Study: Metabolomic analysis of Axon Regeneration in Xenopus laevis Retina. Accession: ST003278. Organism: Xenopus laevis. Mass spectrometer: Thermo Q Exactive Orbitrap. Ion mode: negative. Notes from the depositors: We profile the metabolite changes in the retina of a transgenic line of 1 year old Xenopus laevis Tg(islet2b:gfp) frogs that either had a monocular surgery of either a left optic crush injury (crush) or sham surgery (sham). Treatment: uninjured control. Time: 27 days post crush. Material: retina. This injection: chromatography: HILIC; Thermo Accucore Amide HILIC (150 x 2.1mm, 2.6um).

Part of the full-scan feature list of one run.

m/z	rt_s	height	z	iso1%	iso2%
244.985	16	1.2e5	-	-	-
139.001	16	1.2e5	-	-	-
221.800	16	1.2e5	-	-	-
223.798	16	1.1e5	1	13	66
169.833	16	6.1e4	-	-	-
164.004	16	5.9e4	-	-	-
159.869	16	5.7e4	-	-	-
386.075	16	5.0e4	1	19	-
105.959	16	4.5e4	-	-	-
178.880	16	3.7e4	-	-	-
391.189	16	3.6e4	-	-	-
191.000	16	3.6e4	-	-	-
336.078	16	2.9e4	-	-	-
258.985	16	2.8e4	-	-	-
135.970	16	2.6e4	-	-	-
171.831	16	2.6e4	-	-	-
259.001	16	2.5e4	-	-	-
262.976	16	2.5e4	-	-	-
172.867	16	2.4e4	-	-	-
118.004	16	2.4e4	-	-	-
294.982	16	2.4e4	-	-	-
328.128	16	2.3e4	-	-	-
227.793	16	2.3e4	-	-	-
179.862	16	1.9e4	-	-	-
125.899	16	1.8e4	1	18	44
144.894	16	1.7e4	-	-	-
312.973	16	1.5e4	-	-	-
362.970	16	1.5e4	-	-	-
325.184	16	1.3e4	-	-	-
236.096	16	1.3e4	-	-	-
418.081	16	1.2e4	-	-	-
121.003	16	1.1e4	-	-	-
352.073	16	1.0e4	-	-	-
108.934	16	8.9e3	-	-	-
314.112	16	8.9e3	-	-	-
126.935	16	8.7e3	-	-	-
194.855	16	8.3e3	-	-	-
107.993	17	6.1e4	-	-	-
91.001	17	4.0e4	-	-	-
264.935	17	1.0e4	-	-	-
303.914	18	8.1e3	-	-	-
116.927	19	2.2e5	-	-	-
205.839	19	2.1e5	-	-	-
207.836	19	2.1e5	1	2	32
134.894	19	1.6e5	-	-	-
115.920	19	9.1e4	-	-	-
235.926	19	6.6e4	-	-	-
136.891	19	4.7e4	-	-	-
99.925	19	4.5e4	-	-	-
179.892	19	3.9e4	-	-	-
145.923	19	3.9e4	-	-	-
215.868	19	3.4e4	-	-	-
162.839	19	2.9e4	-	-	-
225.897	19	2.5e4	-	-	-
173.925	19	2.3e4	-	-	-
117.928	19	2.2e4	-	-	-
217.865	19	2.2e4	-	-	-
169.863	19	2.0e4	-	-	-
142.928	19	1.9e4	-	-	-
163.897	19	1.8e4	-	-	-
153.868	19	1.6e4	-	-	-
171.860	19	1.5e4	-	-	-
155.865	19	1.1e4	-	-	-
114.933	19	1.1e4	-	-	-
203.844	19	1.1e4	-	-	-
146.921	19	1.0e4	-	-	-
227.894	19	8.5e3	-	-	-
165.894	19	8.2e3	-	-	-
150.889	21	1.1e5	-	-	-
160.918	21	8.7e4	-	-	-
152.886	21	3.6e4	-	-	-
181.889	21	1.5e4	-	-	-
151.889	21	1.1e4	-	-	-
137.008	23	7.0e4	-	-	-
155.873	23	5.6e4	-	-	-
231.931	23	1.9e4	-	-	-
84.950	23	9.9e3	-	-	-
265.851	23	8.9e3	-	-	-
161.849	23	8.7e3	-	-	-
157.862	23	8.5e3	-	-	-
134.865	24	2.3e5	-	-	-
68.994	24	2.9e4	-	-	-
142.896	24	1.8e4	-	-	-
159.868	24	1.2e4	-	-	-
186.103	26	2.2e4	-	-	-
138.005	26	1.5e4	-	-	-
136.861	29	1.0e5	-	-	-
138.859	29	7.6e4	-	-	-
128.959	29	5.0e4	-	-	-
102.956	29	2.1e4	-	-	-
138.005	29	1.7e4	-	-	-
332.922	29	1.1e4	-	-	-
187.860	30	9.2e4	1	3	-
190.928	30	6.6e4	-	-	-
248.887	30	1.0e4	-	-	-
258.916	30	9.8e3	-	-	-
132.864	30	8.7e3	-	-	-
180.972	32	8.7e4	-	-	-
137.008	32	8.3e4	-	-	-
129.975	32	4.6e4	-	-	-
170.870	32	3.8e4	-	-	-
142.896	32	3.5e4	-	-	-
158.846	32	3.0e4	-	-	-
135.970	32	2.5e4	-	-	-
172.867	32	2.4e4	-	-	-
132.869	32	2.0e4	-	-	-
259.816	32	2.0e4	-	-	-
441.681	32	1.8e4	-	-	-
119.946	32	1.7e4	-	-	-
264.935	32	1.5e4	-	-	-
224.803	32	1.2e4	-	-	-
238.932	32	1.2e4	-	-	-
197.812	32	1.0e4	-	-	-
156.056	32	9.8e3	-	-	-
443.679	32	9.6e3	-	-	-
311.169	32	9.3e3	-	-	-
80.974	33	2.7e5	-	-	-
158.990	33	1.4e5	-	-	-
221.800	33	1.2e5	-	-	-
107.993	33	4.6e4	-	-	-
309.959	33	1.6e4	-	-	-
179.862	33	1.5e4	-	-	-
144.894	33	1.5e4	-	-	-
92.927	33	1.1e4	-	-	-
231.071	33	8.6e3	-	-	-
139.001	34	7.9e4	-	-	-
178.977	34	3.2e4	-	-	-
177.865	34	2.6e4	-	-	-
210.061	35	1.3e5	-	-	-
187.860	35	1.1e5	-	-	-
138.859	35	1.0e5	-	-	-
189.858	35	8.0e4	-	-	-
190.928	35	7.3e4	-	-	-
248.961	35	6.1e4	-	-	-
128.959	35	5.1e4	-	-	-
305.963	35	4.7e4	1	12	97
180.899	35	4.0e4	-	-	-
159.869	35	3.8e4	-	-	-
316.948	35	2.8e4	-	-	-
196.811	35	2.5e4	-	-	-
178.815	35	2.4e4	-	-	-
189.931	35	2.0e4	-	-	-
173.084	35	1.9e4	-	-	-
146.938	35	1.8e4	-	-	-
244.807	35	1.8e4	-	-	-
176.817	35	1.6e4	-	-	-
166.832	35	1.3e4	-	-	-
179.902	35	1.3e4	-	-	-
170.944	35	1.3e4	-	-	-
98.906	35	1.2e4	-	-	-
186.001	35	1.1e4	-	-	-
144.893	35	1.1e4	-	-	-
191.855	35	1.1e4	-	-	-
214.880	35	1.0e4	-	-	-
136.909	35	1.0e4	-	-	-
126.880	35	9.9e3	-	-	-
104.953	35	8.9e3	-	-	-
185.865	35	8.0e3	-	-	-
218.093	36	2.6e5	1	11	1
80.974	36	2.2e5	-	-	-
212.979	36	1.9e5	-	-	-
165.000	36	1.4e5	-	-	-
157.871	36	1.0e5	-	-	-
162.982	36	9.6e4	-	-	-
225.795	36	9.5e4	1	12	25
157.870	36	5.5e4	-	-	-
287.084	36	4.4e4	-	-	-
186.103	36	3.9e4	-	-	-
214.135	36	3.7e4	1	18	-
142.896	36	3.6e4	-	-	-
68.994	36	3.0e4	-	-	-
200.119	36	2.8e4	1	17	-
105.959	36	2.3e4	-	-	-
336.078	36	2.2e4	1	11	-
178.880	36	2.2e4	-	-	-
262.976	36	2.1e4	-	-	-
194.988	36	2.0e4	-	-	-
125.899	36	1.7e4	-	-	-
182.896	36	1.4e4	-	-	-
439.685	36	1.3e4	-	-	-
125.898	36	1.3e4	-	-	-
180.878	36	1.2e4	-	-	-
114.989	36	1.0e4	-	-	-
352.073	36	9.3e3	-	-	-
789.374	36	8.7e3	-	-	-
221.800	37	1.9e5	-	-	-
223.798	37	1.7e5	-	-	-
123.901	37	4.3e4	-	-	-
164.004	37	4.1e4	-	-	-
298.943	37	3.1e4	-	-	-
391.189	37	3.0e4	1	23	-
173.084	37	2.0e4	-	-	-
345.184	37	1.5e4	1	18	-
246.805	37	1.4e4	-	-	-
148.952	38	9.7e3	-	-	-
135.970	40	1.1e4	-	-	-
160.841	41	2.1e5	-	-	-
80.974	41	1.6e5	1	1	-
162.982	41	7.8e4	-	-	-
157.871	41	6.0e4	-	-	-
